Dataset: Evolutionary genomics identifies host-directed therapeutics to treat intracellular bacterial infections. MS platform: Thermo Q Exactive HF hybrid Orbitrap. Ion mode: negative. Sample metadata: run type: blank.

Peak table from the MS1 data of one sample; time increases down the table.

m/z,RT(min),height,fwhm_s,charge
104.9538,8.16,5.1e4,18,-
146.9659,8.16,4.5e5,23,-
231.9934,8.16,6.0e4,4,-
117.9286,8.17,2.8e5,25,-
154.9282,8.17,1.6e5,31,-
316.8534,8.17,6.5e4,25,-
251.0731,8.17,5.1e4,3,-
183.0857,8.18,2.6e5,3,1
202.9973,8.20,6.3e5,4,1
129.9757,8.20,1.0e5,22,-
119.9469,8.20,9.4e4,23,-
91.0065,8.22,1.2e5,7,-
91.0195,8.23,2.5e5,5,-
127.0011,8.24,1.6e5,5,-
118.9241,8.24,9.2e4,24,-
165.1151,8.24,5.5e4,2,-
118.0509,8.25,3.1e5,3,-
90.9869,8.25,1.8e5,2,-
91.0592,8.25,1.4e5,12,-
186.0383,8.25,8.6e4,3,-
240.9109,8.26,7.8e4,20,-
193.0651,8.27,6.4e5,2,1
213.8797,8.28,2.1e5,24,-
112.9638,8.28,5.2e4,4,-
185.0066,8.28,1.5e5,6,-
231.8661,8.29,6.8e4,7,-
214.8796,8.29,5.2e4,21,-
94.9808,8.29,1.8e5,3,-
231.9984,8.30,6.5e4,6,-
113.0075,8.30,4.9e4,13,-
242.8998,8.32,5.6e4,21,-
78.9590,8.33,1.8e5,12,-
245.0212,8.33,9.3e4,4,-
192.9286,8.33,8.4e4,21,-
275.0107,8.34,9.7e4,5,-
143.0461,8.34,7.2e4,6,-
296.9919,8.34,5.8e4,4,-
215.8767,8.34,8.1e4,22,-
231.9943,8.34,6.3e4,5,-
91.0194,8.35,2.2e5,4,-
253.0864,8.35,7.1e4,3,-
257.0068,8.35,6.0e4,6,-
199.0124,8.36,5.1e4,3,-
219.9550,8.38,1.1e5,3,-
134.8946,8.39,1.1e5,24,-
156.9252,8.39,5.6e4,29,-
186.8654,8.39,5.3e4,22,-
336.8875,8.40,6.8e4,29,-
305.8850,8.40,5.1e4,22,-
211.0012,8.42,1.3e5,4,-
231.8691,8.42,6.5e4,4,-
231.8638,8.42,6.1e4,8,-
207.9185,8.43,5.5e4,22,-
116.9217,8.44,7.5e4,2,-
455.1021,8.45,1.6e5,3,1
341.1088,8.45,1.4e5,3,1
459.0450,8.45,6.6e4,2,-
507.0733,8.45,5.8e4,3,-
126.9049,8.45,5.4e5,4,-
377.0857,8.45,3.0e5,3,1
404.1046,8.45,2.6e5,3,1
439.0860,8.45,2.6e5,3,1
100.9336,8.46,7.1e5,11,-
253.0863,8.46,1.6e5,3,-
294.8712,8.46,6.7e4,22,-
237.8975,8.47,1.0e5,23,-
159.9652,8.47,5.3e4,25,-
102.9487,8.48,6.1e4,23,-
196.8945,8.48,3.2e5,22,1
91.0005,8.48,7.4e4,4,-
187.8609,8.48,5.4e4,21,-
216.9283,8.49,3.0e5,32,-
314.9055,8.49,9.9e4,25,-
91.0189,8.49,1.8e5,1,-
181.9471,8.49,1.4e5,24,-
90.9874,8.50,2.4e5,4,-
91.0054,8.50,1.5e5,2,-
184.9760,8.50,1.6e5,2,-
248.9219,8.51,2.3e5,17,1
231.8663,8.51,1.0e5,11,-
308.0637,8.51,9.4e4,4,-
360.0355,8.51,5.8e4,3,-
386.0071,8.51,5.3e4,2,1
369.9905,8.51,5.1e4,4,-
318.0190,8.52,2.5e5,3,-
167.0160,8.52,1.6e5,3,-
231.9453,8.52,5.1e4,16,-
257.0664,8.52,1.3e5,3,-
291.0414,8.52,9.4e4,3,-
249.9422,8.52,9.4e4,7,-
166.0511,8.52,6.2e4,3,-
91.0194,8.53,2.6e5,3,-
230.0475,8.53,1.9e5,3,-
91.0056,8.53,1.8e5,2,-
390.0248,8.53,1.3e5,3,-
239.0701,8.53,9.5e4,3,-
435.0811,8.53,6.9e4,3,-
344.1787,8.54,5.4e5,2,-
445.1099,8.54,2.0e5,3,1
235.0845,8.54,2.0e5,2,-
173.0879,8.54,1.7e5,2,-
210.0627,8.54,1.6e5,3,-
269.0595,8.54,1.5e5,3,-
572.2009,8.54,1.5e5,2,-
487.1263,8.54,1.4e5,3,-
497.0813,8.54,1.3e5,3,-
168.0637,8.54,8.1e4,3,-
562.2458,8.54,6.8e4,2,-
340.1537,8.54,5.8e4,2,-
208.0655,8.55,3.8e5,3,-
272.0141,8.55,2.4e5,3,-
167.0574,8.55,2.2e5,3,-
366.1606,8.55,2.0e5,2,-
268.0769,8.55,1.4e5,4,-
435.1543,8.55,1.3e5,3,-
173.0783,8.55,1.2e5,3,-
154.0463,8.55,9.8e4,3,-
412.0067,8.55,9.6e4,3,-
218.0942,8.55,9.2e4,3,-
574.2000,8.55,8.7e4,2,-
255.0113,8.55,7.4e4,2,-
350.1301,8.55,7.0e4,3,-
232.0445,8.55,6.6e4,3,-
170.0764,8.55,5.7e4,2,-
228.0243,8.55,5.3e4,3,-
66.0097,8.55,5.2e4,2,-
133.0653,8.55,9.7e4,5,-
346.0551,8.55,8.8e4,4,-
231.8699,8.55,8.3e4,2,-
104.0655,8.55,7.0e4,3,-
358.0162,8.55,6.4e4,3,-
131.0762,8.56,4.6e5,1,-
344.1652,8.56,1.3e5,2,-
423.1140,8.56,1.2e5,2,-
265.0945,8.56,5.5e4,2,-
320.0625,8.56,5.2e4,5,-
322.1831,8.57,3.1e5,2,-
173.9260,8.57,2.4e5,10,-
528.2094,8.57,1.1e5,2,-
217.0742,8.57,6.4e4,6,-
183.0822,8.57,5.3e4,8,-
235.0036,8.57,5.1e4,5,-
271.0556,8.58,6.7e4,6,-
133.0141,8.59,5.3e5,11,-
92.0070,8.59,3.4e5,211,-
148.0807,8.59,3.2e5,3,-
250.0184,8.59,2.8e5,5,-
291.0211,8.59,1.9e5,5,-
338.0283,8.59,1.6e5,5,-
149.5763,8.59,1.3e5,3,-
75.2989,8.59,1.3e5,2,-
442.1227,8.59,1.3e5,4,-
150.6125,8.59,1.2e5,3,-
145.0617,8.59,8.4e4,5,-
495.2525,8.59,8.0e4,3,-
250.0745,8.59,7.0e4,5,-
264.0862,8.59,6.4e4,3,-
191.0560,8.59,5.5e4,5,-
119.0349,8.59,5.4e4,8,-
115.0036,8.59,5.2e4,7,-
506.2135,8.59,5.3e5,4,1
322.1694,8.59,4.8e5,4,-
130.0700,8.59,4.4e5,3,-
131.0540,8.59,2.8e5,3,-
206.0285,8.59,2.6e5,5,-
505.2078,8.59,1.4e5,4,-
128.0544,8.59,1.1e5,3,-
210.0489,8.59,1.0e5,6,-
75.3002,8.59,8.6e4,3,-
98.9391,8.59,5.1e4,40,-
276.9917,8.59,5.1e4,14,-
452.0825,8.59,5.0e4,4,-
133.0666,8.60,3.6e5,3,-
106.1033,8.60,3.2e5,3,-
299.1812,8.60,1.2e5,3,-
336.0204,8.60,7.3e4,4,-
626.1729,8.60,7.2e4,4,-
656.3071,8.60,6.9e4,3,-
129.0193,8.60,6.1e4,6,-
335.0324,8.60,5.5e4,5,-
213.0888,8.61,3.4e5,6,-
185.0066,8.61,2.9e5,3,-
121.0294,8.61,1.5e5,47,-
188.0180,8.61,1.4e5,5,-
188.0669,8.61,1.2e5,7,-
324.0583,8.61,8.7e4,4,-
145.9235,8.61,8.7e4,61,-
151.1293,8.61,8.4e4,4,-
325.1822,8.61,7.5e4,5,-
105.0192,8.61,6.8e4,8,-
113.9262,8.61,5.5e4,51,-
111.0086,8.61,5.5e4,7,-
453.0901,8.61,2.3e5,5,-
496.2582,8.61,2.2e5,4,1
247.0637,8.61,2.0e5,6,-
443.1352,8.61,1.7e5,5,-
269.0458,8.61,1.2e5,6,-
339.1494,8.61,1.0e5,5,-
679.2963,8.61,8.5e4,4,-
328.1346,8.61,7.8e4,5,-
